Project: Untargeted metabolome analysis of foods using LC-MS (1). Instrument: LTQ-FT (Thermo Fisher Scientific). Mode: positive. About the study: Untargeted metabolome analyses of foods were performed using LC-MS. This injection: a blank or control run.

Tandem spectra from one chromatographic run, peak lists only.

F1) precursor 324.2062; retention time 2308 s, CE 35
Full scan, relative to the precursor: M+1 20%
strong (>30%): 268.154

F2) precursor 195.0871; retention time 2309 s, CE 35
strong (>30%): 138.003
medium (5-30%): 177.130

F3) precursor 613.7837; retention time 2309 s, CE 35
strong (>30%): 357.249 470.762 499.040 567.856 598.271 601.109 604.380
medium (5-30%): 567.063 573.008 586.898 605.635

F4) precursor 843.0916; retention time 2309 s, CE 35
strong (>30%): 229.504 417.961

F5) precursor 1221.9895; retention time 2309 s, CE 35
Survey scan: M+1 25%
strong (>30%): 890.076 1090.014
medium (5-30%): 426.061 787.944 865.866 878.262 879.106 978.247 990.026
weak (<5%): 491.388

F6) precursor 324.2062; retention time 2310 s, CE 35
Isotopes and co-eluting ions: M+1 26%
strong (>30%): 268.176
weak (<5%): 212.145

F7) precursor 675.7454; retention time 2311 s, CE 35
strong (>30%): 657.962
medium (5-30%): 633.033

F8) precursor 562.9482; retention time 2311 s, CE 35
strong (>30%): 499.062 548.985 553.404 562.941
medium (5-30%): 435.051 510.929 544.472

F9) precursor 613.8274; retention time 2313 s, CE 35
strong (>30%): 357.229 516.852 568.286 595.913
medium (5-30%): 586.698

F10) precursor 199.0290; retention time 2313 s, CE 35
strong (>30%): 157.976
medium (5-30%): 83.007 96.973 107.010 111.043 121.060 163.134 181.015
weak (<5%): 80.885 84.018 125.043

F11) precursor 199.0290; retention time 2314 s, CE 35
strong (>30%): 157.992
medium (5-30%): 83.990 95.070 96.953 110.939 124.902 127.985 181.148
weak (<5%): 70.892 92.911 120.924 139.084 140.081

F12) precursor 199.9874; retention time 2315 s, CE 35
strong (>30%): 158.906
weak (<5%): 83.025 181.062 181.897

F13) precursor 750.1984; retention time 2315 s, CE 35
strong (>30%): 583.729 631.921 713.064 741.469
medium (5-30%): 731.524 733.739

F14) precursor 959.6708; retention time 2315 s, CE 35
strong (>30%): 627.265 673.064 940.053
medium (5-30%): 509.209

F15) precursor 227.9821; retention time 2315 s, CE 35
strong (>30%): 186.924
medium (5-30%): 144.537
weak (<5%): 155.016

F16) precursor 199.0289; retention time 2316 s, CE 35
strong (>30%): 157.899 181.008
medium (5-30%): 81.085 82.965 85.964 96.881 100.059 106.944 111.041 139.096 163.044 171.037
weak (<5%): 68.998 92.974 95.051 121.041 125.082 127.854 142.030

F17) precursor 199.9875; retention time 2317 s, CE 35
strong (>30%): 158.850

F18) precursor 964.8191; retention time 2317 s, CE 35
strong (>30%): 734.174 946.443

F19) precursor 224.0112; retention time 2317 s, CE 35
strong (>30%): 182.979 207.098
medium (5-30%): 178.005 200.852
weak (<5%): 179.981 193.088

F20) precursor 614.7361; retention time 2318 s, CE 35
strong (>30%): 579.312 596.161
medium (5-30%): 415.263 551.860 569.588 587.378 596.933

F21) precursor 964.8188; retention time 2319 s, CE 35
strong (>30%): 755.439
medium (5-30%): 521.652 557.711

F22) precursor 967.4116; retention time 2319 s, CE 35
strong (>30%): 321.854 803.211 890.784 936.092 943.505

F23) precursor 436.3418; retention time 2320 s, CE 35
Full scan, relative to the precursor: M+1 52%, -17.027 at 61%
strong (>30%): 148.951 390.731 391.406
medium (5-30%): 219.237 233.015 330.175 368.657 393.225
weak (<5%): 410.084

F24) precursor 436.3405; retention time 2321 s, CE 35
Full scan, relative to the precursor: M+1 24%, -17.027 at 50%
strong (>30%): 391.065
medium (5-30%): 149.088 363.091 395.396
weak (<5%): 407.050 419.093

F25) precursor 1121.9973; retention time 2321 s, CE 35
strong (>30%): 554.075 678.107 789.811 858.251 890.013 891.156 969.647 990.250
medium (5-30%): 429.203 738.379 777.711 991.179

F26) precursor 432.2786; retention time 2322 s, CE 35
strong (>30%): 415.233

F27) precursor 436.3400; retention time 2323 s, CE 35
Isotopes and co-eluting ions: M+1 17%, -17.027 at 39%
strong (>30%): 390.919
medium (5-30%): 357.168
weak (<5%): 374.859 405.194

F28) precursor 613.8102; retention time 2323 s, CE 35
strong (>30%): 574.056
medium (5-30%): 434.669 595.050 596.021

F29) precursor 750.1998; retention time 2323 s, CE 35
strong (>30%): 671.712
medium (5-30%): 452.169

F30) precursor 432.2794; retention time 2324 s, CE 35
strong (>30%): 415.216
medium (5-30%): 391.360

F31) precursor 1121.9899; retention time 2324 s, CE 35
strong (>30%): 778.092 879.122 890.125 990.114 991.187
medium (5-30%): 429.758 563.137 592.094 666.292 678.220 747.054 768.239 870.168 877.716 880.074
weak (<5%): 647.185 676.629 757.910 790.553 878.517 890.887

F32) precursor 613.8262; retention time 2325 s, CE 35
strong (>30%): 575.292 582.031

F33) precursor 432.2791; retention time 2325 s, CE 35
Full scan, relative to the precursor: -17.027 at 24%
strong (>30%): 415.294
weak (<5%): 357.299

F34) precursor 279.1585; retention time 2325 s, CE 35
strong (>30%): 204.843
medium (5-30%): 149.055 261.092
weak (<5%): 167.019 177.822 220.982

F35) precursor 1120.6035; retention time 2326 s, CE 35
strong (>30%): 487.006 780.327

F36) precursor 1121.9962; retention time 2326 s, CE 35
strong (>30%): 990.102 991.155
medium (5-30%): 646.094 686.130 778.186 790.215 879.071 890.227 891.009 969.785
weak (<5%): 442.269 462.070 566.309 898.236 971.322

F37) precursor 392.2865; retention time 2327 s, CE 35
strong (>30%): 148.891 149.959 166.875 279.147 280.014
medium (5-30%): 259.709 260.705 261.759 351.127 374.352 375.164
weak (<5%): 237.115 309.897 347.084

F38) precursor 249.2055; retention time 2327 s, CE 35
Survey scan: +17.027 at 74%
strong (>30%): 173.040 231.110
medium (5-30%): 85.006 114.847 176.972
weak (<5%): 149.124

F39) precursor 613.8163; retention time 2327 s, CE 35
strong (>30%): 502.431 559.705 566.837 575.177 575.785 588.221 595.950
medium (5-30%): 567.992 579.196 605.083

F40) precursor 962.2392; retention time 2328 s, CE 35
strong (>30%): 899.367 936.370
medium (5-30%): 943.790

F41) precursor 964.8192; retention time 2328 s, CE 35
strong (>30%): 818.383

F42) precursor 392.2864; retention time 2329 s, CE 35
strong (>30%): 148.901 149.849 167.003 279.905
medium (5-30%): 279.137 351.217 369.942

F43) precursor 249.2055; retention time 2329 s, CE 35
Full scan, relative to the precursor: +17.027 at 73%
strong (>30%): 172.901
medium (5-30%): 230.959
weak (<5%): 117.096 174.952

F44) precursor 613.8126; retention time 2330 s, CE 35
strong (>30%): 571.168 604.584
medium (5-30%): 314.238

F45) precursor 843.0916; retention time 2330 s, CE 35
strong (>30%): 584.237 775.139 779.791 792.567 799.728 802.323 814.741
medium (5-30%): 782.631

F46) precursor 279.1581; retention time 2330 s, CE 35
strong (>30%): 204.900
medium (5-30%): 149.035 261.201

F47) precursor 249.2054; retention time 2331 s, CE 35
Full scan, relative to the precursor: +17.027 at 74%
strong (>30%): 172.941
medium (5-30%): 114.989 117.103 203.947 231.110 235.247
weak (<5%): 96.975 100.883 189.077 207.262

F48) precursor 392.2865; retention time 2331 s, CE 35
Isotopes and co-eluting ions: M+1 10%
strong (>30%): 149.124 150.093 167.931 279.083 279.922 383.671
medium (5-30%): 167.165 328.218 353.960 355.979 373.900 375.131

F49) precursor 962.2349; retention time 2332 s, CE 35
strong (>30%): 274.011 303.189

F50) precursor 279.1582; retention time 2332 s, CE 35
strong (>30%): 117.133 149.068 166.930 221.099 237.939 260.294
medium (5-30%): 141.137 251.071 263.216

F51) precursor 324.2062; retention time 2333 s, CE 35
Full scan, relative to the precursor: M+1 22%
strong (>30%): 268.139

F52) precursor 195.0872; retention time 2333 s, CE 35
strong (>30%): 137.934
medium (5-30%): 153.859 177.169
weak (<5%): 153.082

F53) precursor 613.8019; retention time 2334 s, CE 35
strong (>30%): 414.477 522.505

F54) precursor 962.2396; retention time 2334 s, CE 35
strong (>30%): 677.903 869.818
medium (5-30%): 915.561 922.449 944.904 952.948

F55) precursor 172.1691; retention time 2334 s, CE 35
strong (>30%): 154.043
medium (5-30%): 116.109 125.079 148.917 152.045 155.005
weak (<5%): 88.964 126.005

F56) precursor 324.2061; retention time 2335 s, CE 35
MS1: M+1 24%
strong (>30%): 268.153

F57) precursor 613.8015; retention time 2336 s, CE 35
strong (>30%): 449.374 487.887 535.333 550.883 558.729 570.763 577.889 587.219 589.097 591.605 593.771 595.529 597.472 604.396
medium (5-30%): 505.458

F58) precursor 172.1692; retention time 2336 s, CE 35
strong (>30%): 130.840 154.041
medium (5-30%): 113.136
weak (<5%): 153.106 162.876

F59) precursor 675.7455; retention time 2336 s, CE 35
strong (>30%): 619.638

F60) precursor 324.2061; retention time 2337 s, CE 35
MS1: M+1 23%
strong (>30%): 268.172

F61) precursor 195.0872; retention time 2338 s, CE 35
strong (>30%): 138.025
medium (5-30%): 88.885 133.069
weak (<5%): 111.149 181.005

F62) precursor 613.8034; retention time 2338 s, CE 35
strong (>30%): 551.014
medium (5-30%): 342.984 359.224 503.532 530.583 572.988 594.967

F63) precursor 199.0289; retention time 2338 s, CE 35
strong (>30%): 157.880
medium (5-30%): 80.870 85.992 92.964 97.104 99.998 163.051 181.147
weak (<5%): 114.093
